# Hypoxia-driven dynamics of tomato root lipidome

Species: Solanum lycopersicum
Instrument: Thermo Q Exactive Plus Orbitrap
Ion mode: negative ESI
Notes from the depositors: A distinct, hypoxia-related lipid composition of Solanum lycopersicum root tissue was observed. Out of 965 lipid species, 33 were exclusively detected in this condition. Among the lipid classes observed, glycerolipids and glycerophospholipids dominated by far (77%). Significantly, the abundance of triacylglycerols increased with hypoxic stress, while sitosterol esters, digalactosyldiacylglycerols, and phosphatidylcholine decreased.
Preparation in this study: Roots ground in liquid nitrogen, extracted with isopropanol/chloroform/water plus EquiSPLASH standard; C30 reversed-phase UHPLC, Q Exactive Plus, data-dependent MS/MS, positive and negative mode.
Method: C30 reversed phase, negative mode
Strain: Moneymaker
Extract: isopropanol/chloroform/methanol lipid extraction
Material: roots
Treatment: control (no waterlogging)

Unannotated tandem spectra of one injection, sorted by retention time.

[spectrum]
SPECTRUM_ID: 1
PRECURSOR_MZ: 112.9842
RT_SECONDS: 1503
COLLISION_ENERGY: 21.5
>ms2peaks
[68.9942, 1.00]
[112.9842, 0.09]

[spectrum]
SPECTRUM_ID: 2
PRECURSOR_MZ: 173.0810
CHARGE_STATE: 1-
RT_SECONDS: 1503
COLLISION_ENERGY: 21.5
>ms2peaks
[59.0122, 0.05]
[99.9241, 0.03]
[111.0801, 0.59]
[115.9192, 0.04]
[116.9271, 0.04]
[127.1114, 0.04]
[129.0543, 0.04]
[129.0906, 0.04]
[129.8778, 0.20]
[173.0809, 1.00]

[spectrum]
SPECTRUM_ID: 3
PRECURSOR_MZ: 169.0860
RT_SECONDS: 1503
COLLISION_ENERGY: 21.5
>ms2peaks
[55.0175, 0.03]
[70.0847, 0.16]
[70.0889, 0.06]
[71.0485, 0.06]
[97.0643, 0.08]
[123.0799, 0.05]
[125.0594, 0.08]
[125.0958, 1.00]
[141.0909, 0.03]
[169.0860, 0.40]

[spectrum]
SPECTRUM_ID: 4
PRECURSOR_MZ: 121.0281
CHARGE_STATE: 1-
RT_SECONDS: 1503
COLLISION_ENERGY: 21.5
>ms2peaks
[57.0764, 0.02]
[57.9705, 0.02]
[70.0766, 0.19]
[94.0284, 0.07]
[121.0281, 1.00]

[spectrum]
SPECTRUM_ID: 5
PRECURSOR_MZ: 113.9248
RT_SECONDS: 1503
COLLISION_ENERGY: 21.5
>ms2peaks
[57.0330, 0.03]
[59.0486, 0.04]
[68.9942, 1.00]
[69.9976, 0.81]
[97.9295, 0.06]
[113.9249, 0.48]

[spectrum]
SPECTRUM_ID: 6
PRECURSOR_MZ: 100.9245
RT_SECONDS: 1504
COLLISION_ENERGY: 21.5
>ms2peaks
[57.0331, 0.03]
[100.9245, 1.00]

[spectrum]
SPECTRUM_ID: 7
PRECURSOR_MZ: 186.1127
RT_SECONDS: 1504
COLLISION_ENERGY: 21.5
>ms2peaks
[115.0865, 0.02]
[125.0958, 0.62]
[127.8883, 0.02]
[139.8887, 0.02]
[141.9043, 0.04]
[142.1222, 0.02]
[142.8970, 0.16]
[158.8923, 0.17]
[169.0855, 0.02]
[186.1127, 1.00]

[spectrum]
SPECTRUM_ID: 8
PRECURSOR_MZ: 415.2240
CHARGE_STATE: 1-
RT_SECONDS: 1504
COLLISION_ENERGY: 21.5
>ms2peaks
[156.9670, 0.79]
[327.0820, 0.88]
[359.9296, 0.76]
[369.9107, 1.00]
[384.9215, 0.81]

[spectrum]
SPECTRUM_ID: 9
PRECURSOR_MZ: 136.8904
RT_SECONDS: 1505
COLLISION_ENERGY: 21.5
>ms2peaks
[93.0331, 0.34]
[93.0444, 0.04]
[108.8979, 0.03]
[136.8905, 1.00]

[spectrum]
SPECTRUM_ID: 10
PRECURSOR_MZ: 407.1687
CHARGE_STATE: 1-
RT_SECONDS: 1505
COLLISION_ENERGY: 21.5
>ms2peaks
[68.9942, 0.11]
[112.9842, 1.00]
[122.0490, 0.05]
[127.1718, 0.05]
[146.0254, 0.05]
[153.1743, 0.05]
[181.1280, 0.05]

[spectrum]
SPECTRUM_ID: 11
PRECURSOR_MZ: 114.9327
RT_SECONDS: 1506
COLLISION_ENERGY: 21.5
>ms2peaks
[68.9942, 0.76]
[69.9689, 0.03]
[71.0124, 0.04]
[71.0486, 0.05]
[97.9298, 0.12]
[98.0233, 0.04]
[99.9243, 0.54]
[114.9327, 1.00]

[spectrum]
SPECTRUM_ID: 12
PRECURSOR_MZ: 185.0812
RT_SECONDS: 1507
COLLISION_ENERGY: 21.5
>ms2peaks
[97.0644, 0.10]
[113.0953, 0.07]
[123.0802, 0.12]
[125.0958, 0.32]
[140.8985, 0.66]
[141.0543, 0.08]
[141.0910, 1.00]
[154.1255, 0.07]
[156.8936, 1.00]
[185.0809, 0.73]

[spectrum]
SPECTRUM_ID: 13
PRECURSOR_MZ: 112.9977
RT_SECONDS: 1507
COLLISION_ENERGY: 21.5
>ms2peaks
[68.9942, 1.00]

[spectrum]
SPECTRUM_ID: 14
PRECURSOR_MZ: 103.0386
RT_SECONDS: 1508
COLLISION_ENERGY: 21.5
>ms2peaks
[55.9802, 0.08]
[57.0331, 1.00]
[59.0486, 0.25]
[100.9242, 0.15]
[103.0385, 0.33]

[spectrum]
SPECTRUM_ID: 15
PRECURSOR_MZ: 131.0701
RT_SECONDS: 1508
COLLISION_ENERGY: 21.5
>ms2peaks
[85.0644, 0.46]
[87.0437, 1.00]
[99.9241, 0.09]
[113.9245, 0.41]
[131.0701, 0.51]

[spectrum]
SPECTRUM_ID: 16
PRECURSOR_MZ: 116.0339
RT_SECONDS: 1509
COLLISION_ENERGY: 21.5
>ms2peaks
[71.0793, 0.07]
[71.0830, 0.04]
[73.0280, 0.11]
[98.0232, 0.04]
[99.9243, 1.00]
[100.9244, 0.05]
[116.0336, 0.04]

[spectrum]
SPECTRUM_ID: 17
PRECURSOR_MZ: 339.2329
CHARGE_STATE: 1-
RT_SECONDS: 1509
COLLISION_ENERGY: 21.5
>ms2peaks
[163.1114, 0.03]
[339.2328, 1.00]

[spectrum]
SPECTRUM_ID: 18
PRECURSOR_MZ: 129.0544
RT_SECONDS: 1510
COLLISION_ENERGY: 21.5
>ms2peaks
[54.9298, 0.10]
[55.9638, 0.09]
[70.0540, 1.00]
[85.0279, 0.87]
[85.8673, 0.11]
[88.0390, 0.12]
[101.0230, 0.25]
[129.0540, 0.34]

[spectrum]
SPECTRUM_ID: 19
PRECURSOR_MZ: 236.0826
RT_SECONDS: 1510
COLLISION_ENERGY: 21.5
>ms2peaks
[91.9298, 0.27]
[103.9187, 0.29]
[135.9929, 0.10]
[145.9296, 0.09]
[174.0088, 0.24]
[176.0242, 0.92]
[178.0401, 1.00]
[190.9276, 0.14]
[204.9397, 0.10]
[236.0829, 0.32]

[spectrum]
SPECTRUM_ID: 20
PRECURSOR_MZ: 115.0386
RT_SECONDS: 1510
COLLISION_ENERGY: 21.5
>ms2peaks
[57.0890, 0.06]
[68.9942, 0.98]
[71.0613, 0.33]
[97.9299, 0.11]
[98.0233, 0.09]
[99.9243, 1.00]
[115.0388, 0.10]

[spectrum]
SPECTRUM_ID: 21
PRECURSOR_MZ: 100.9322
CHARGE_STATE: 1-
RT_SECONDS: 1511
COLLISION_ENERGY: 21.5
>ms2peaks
[57.0333, 0.02]
[100.9321, 1.00]

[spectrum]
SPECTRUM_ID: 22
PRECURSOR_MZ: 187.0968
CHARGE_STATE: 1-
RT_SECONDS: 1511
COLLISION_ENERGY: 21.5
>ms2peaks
[59.0124, 0.02]
[125.0958, 0.47]
[126.0991, 0.02]
[142.8972, 0.02]
[143.1067, 0.02]
[143.8978, 0.03]
[158.8919, 0.03]
[159.8927, 0.04]
[169.0860, 0.02]
[187.0968, 1.00]

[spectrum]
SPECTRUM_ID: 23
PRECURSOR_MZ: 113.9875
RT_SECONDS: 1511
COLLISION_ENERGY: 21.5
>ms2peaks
[59.0487, 0.05]
[68.9942, 1.00]
[69.9976, 0.89]
[97.9302, 0.04]
[113.9875, 0.18]

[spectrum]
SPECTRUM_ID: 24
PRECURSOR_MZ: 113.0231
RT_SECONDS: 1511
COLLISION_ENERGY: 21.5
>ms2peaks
[68.9942, 1.00]

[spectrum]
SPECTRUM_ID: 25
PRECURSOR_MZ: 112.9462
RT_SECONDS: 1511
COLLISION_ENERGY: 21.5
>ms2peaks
[68.9942, 1.00]

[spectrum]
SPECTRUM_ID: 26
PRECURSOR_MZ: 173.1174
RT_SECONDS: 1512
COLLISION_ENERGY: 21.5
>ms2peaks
[57.0329, 0.04]
[59.0122, 0.08]
[99.9240, 0.06]
[111.0801, 1.00]
[116.9272, 0.05]
[127.1117, 0.08]
[129.0543, 0.06]
[129.0907, 0.13]
[145.0862, 0.04]
[173.1158, 0.23]

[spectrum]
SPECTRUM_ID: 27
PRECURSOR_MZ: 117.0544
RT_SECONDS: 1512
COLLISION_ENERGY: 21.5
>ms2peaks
[71.0485, 0.05]
[71.0814, 0.07]
[73.0280, 0.45]
[99.0072, 0.07]
[99.9243, 1.00]
[100.9244, 0.11]
[117.0542, 0.06]

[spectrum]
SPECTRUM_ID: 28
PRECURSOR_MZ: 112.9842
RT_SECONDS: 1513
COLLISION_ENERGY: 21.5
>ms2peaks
[68.9942, 1.00]
[112.9842, 0.10]

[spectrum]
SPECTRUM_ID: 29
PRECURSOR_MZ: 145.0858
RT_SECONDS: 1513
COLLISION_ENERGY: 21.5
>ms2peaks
[83.0487, 0.24]
[99.0801, 0.10]
[99.9241, 0.05]
[100.9322, 0.39]
[101.0593, 0.32]
[101.9321, 0.05]
[115.9193, 1.00]
[116.9195, 0.13]
[116.9268, 0.05]
[145.0862, 0.23]

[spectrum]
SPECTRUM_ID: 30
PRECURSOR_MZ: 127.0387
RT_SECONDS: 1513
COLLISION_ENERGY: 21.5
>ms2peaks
[81.0334, 0.22]
[83.0486, 1.00]
[127.0386, 0.40]

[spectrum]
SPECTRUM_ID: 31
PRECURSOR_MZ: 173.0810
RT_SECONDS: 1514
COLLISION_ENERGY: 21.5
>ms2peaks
[59.0121, 0.06]
[75.0072, 0.02]
[111.0801, 0.64]
[115.9186, 0.02]
[127.1114, 0.04]
[129.0541, 0.05]
[129.0909, 0.05]
[129.8778, 0.06]
[155.0699, 0.03]
[173.0809, 1.00]

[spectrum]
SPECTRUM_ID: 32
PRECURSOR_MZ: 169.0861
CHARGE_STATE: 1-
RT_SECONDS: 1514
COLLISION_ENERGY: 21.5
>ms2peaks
[59.0126, 0.03]
[70.0741, 0.04]
[70.0781, 0.19]
[71.0486, 0.09]
[97.0644, 0.07]
[123.0801, 0.04]
[125.0593, 0.11]
[125.0958, 1.00]
[146.9284, 0.02]
[169.0861, 0.41]

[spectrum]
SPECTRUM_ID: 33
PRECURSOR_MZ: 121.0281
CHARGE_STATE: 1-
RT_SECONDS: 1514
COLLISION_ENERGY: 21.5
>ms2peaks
[70.7944, 0.12]
[79.5742, 0.02]
[80.6923, 0.02]
[94.0284, 0.05]
[95.7385, 0.02]
[97.6737, 0.02]
[100.8740, 0.02]
[109.3603, 0.02]
[117.3095, 0.02]
[121.0281, 1.00]

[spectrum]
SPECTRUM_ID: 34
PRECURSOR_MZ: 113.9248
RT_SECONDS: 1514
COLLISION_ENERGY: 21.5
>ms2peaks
[57.0332, 0.03]
[59.0487, 0.04]
[68.9942, 1.00]
[69.9976, 0.91]
[97.9298, 0.07]
[113.9248, 0.39]

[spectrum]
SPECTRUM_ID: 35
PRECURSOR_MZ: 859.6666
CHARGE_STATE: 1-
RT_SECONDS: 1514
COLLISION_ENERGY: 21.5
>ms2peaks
[96.9843, 0.72]
[278.0011, 0.71]
[442.8968, 1.00]
[525.9367, 0.75]
[826.1577, 0.78]

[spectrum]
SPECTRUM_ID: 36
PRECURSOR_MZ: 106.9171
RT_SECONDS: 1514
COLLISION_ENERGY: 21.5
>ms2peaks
[65.9969, 0.26]
[71.0767, 0.21]
[71.0810, 0.52]
[71.0843, 0.25]
[106.9170, 1.00]

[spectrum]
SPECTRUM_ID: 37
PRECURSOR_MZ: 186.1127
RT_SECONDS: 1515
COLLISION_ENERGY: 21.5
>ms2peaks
[99.9245, 0.02]
[125.0958, 0.61]
[127.8880, 0.02]
[139.8881, 0.03]
[142.0947, 0.02]
[142.8968, 0.08]
[143.0705, 0.03]
[158.8915, 0.08]
[169.0857, 0.02]
[186.1127, 1.00]

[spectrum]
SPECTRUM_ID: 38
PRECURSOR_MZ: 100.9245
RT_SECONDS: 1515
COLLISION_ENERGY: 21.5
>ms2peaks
[79.8831, 0.03]
[100.9245, 1.00]

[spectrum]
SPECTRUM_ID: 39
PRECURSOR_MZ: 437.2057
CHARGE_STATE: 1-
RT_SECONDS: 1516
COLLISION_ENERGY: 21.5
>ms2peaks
[52.9889, 0.04]
[68.8817, 0.10]
[68.8838, 0.04]
[68.9942, 0.10]
[88.8908, 0.03]
[112.9841, 1.00]
[123.8398, 0.03]
[145.1391, 0.03]

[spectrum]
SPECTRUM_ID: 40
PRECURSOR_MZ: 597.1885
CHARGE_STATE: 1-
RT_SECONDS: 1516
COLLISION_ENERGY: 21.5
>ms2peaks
[71.0734, 0.05]
[71.0796, 0.18]
[71.0835, 0.09]
[100.9321, 0.16]
[112.9842, 0.08]
[115.9194, 0.40]
[135.8944, 0.04]
[158.9744, 1.00]
[588.2831, 0.07]

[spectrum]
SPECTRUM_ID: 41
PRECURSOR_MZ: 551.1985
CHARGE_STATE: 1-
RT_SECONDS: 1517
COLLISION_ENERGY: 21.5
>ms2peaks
[68.9943, 0.07]
[112.9842, 1.00]

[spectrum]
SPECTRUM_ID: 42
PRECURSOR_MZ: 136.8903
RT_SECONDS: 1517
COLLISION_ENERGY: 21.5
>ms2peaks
[52.0449, 0.03]
[93.0330, 0.41]
[133.0524, 0.03]
[136.8904, 1.00]

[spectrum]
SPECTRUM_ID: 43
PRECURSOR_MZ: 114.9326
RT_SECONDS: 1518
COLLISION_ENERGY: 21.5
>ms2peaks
[68.9942, 0.62]
[69.9976, 0.04]
[71.0123, 0.05]
[71.0487, 0.03]
[74.0794, 0.03]
[97.9297, 0.10]
[99.9242, 0.66]
[114.9327, 1.00]

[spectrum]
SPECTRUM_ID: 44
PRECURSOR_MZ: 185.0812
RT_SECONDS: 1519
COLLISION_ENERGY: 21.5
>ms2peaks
[97.0644, 0.08]
[123.0801, 0.09]
[125.0963, 0.25]
[127.8880, 0.07]
[138.8894, 0.15]
[140.8986, 0.73]
[141.0907, 0.80]
[141.9036, 0.07]
[156.8937, 1.00]
[185.0814, 0.59]

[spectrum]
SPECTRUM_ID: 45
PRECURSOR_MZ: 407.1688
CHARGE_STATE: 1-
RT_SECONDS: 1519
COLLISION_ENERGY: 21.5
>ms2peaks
[70.9687, 0.08]
[70.9727, 0.11]
[112.9842, 1.00]
[148.0189, 0.04]
[290.7360, 0.05]

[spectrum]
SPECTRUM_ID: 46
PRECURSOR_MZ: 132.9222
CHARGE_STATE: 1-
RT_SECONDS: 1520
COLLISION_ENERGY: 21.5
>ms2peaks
[71.1020, 0.03]
[100.9321, 0.06]
[115.9193, 1.00]
[116.9197, 0.05]
[132.9221, 0.18]

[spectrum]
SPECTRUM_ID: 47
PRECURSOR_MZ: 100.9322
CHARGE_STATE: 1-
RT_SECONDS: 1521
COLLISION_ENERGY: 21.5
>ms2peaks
[54.0521, 0.01]
[94.0040, 0.01]
[100.9321, 1.00]

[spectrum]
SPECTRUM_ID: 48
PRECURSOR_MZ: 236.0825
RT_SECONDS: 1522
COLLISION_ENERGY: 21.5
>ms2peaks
[91.9297, 0.24]
[103.9186, 0.28]
[145.9295, 0.13]
[174.0086, 0.32]
[176.0246, 0.85]
[178.0400, 1.00]
[190.9282, 0.11]
[203.9404, 0.24]
[204.9401, 0.30]
[236.0831, 0.26]

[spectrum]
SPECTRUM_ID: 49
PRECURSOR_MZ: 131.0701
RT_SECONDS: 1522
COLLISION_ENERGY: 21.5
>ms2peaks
[85.0644, 0.40]
[87.0436, 1.00]
[99.9240, 0.24]
[113.0230, 0.20]
[113.9247, 0.66]
[131.0700, 0.63]

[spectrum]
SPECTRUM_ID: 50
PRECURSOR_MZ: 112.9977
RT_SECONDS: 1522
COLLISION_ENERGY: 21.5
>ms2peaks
[68.9942, 1.00]

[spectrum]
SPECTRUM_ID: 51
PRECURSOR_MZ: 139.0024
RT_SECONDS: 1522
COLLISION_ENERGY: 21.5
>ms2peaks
[95.0122, 0.22]
[96.9585, 0.55]
[111.0074, 0.96]
[139.0038, 1.00]

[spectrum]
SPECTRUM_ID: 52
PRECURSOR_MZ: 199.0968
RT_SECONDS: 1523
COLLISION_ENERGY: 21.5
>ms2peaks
[71.0771, 0.29]
[71.0816, 0.21]
[110.9414, 0.27]
[137.0957, 0.12]
[154.8943, 0.14]
[155.1066, 0.53]
[156.8937, 1.00]
[166.8901, 0.51]
[182.8589, 0.20]
[199.0971, 0.83]

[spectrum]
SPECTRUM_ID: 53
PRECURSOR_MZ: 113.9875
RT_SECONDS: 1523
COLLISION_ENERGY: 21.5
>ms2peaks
[57.0329, 0.03]
[59.0487, 0.04]
[68.9942, 1.00]
[69.9976, 0.88]
[70.0282, 0.02]
[97.9297, 0.06]
[113.9875, 0.19]

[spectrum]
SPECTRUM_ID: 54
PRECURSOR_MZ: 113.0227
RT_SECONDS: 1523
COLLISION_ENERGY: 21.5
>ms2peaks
[68.9942, 1.00]

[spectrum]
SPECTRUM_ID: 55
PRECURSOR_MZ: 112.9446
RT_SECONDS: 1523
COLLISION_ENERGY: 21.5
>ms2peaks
[68.9942, 1.00]

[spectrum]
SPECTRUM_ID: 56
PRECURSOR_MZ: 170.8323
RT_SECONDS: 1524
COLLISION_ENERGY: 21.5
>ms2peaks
[59.0125, 0.04]
[70.9687, 0.18]
[99.0800, 0.07]
[109.0642, 0.05]
[112.9842, 0.06]
[125.0960, 0.05]
[126.0996, 0.05]
[127.0751, 0.63]
[127.1112, 0.10]
[170.8322, 1.00]

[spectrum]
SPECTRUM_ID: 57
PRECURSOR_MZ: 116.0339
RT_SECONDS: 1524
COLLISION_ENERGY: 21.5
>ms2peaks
[70.9023, 0.04]
[73.0278, 0.07]
[99.9243, 1.00]
[116.0338, 0.04]

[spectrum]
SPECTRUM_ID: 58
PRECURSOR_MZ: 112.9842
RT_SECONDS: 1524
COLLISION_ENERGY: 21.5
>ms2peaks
[68.9942, 1.00]
[112.9842, 0.10]

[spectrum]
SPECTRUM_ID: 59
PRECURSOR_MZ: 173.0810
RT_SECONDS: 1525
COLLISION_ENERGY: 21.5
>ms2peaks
[59.0122, 0.05]
[99.9245, 0.03]
[111.0801, 0.58]
[115.9191, 0.03]
[116.9273, 0.04]
[129.0547, 0.04]
[129.0908, 0.07]
[129.8782, 0.17]
[145.0341, 0.03]
[173.0809, 1.00]

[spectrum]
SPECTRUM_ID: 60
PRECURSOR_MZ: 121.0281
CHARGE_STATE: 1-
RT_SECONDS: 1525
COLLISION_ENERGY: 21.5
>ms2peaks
[54.8009, 0.02]
[55.5024, 0.02]
[70.1886, 0.15]
[84.5483, 0.02]
[94.0284, 0.06]
[111.3392, 0.02]
[121.0281, 1.00]
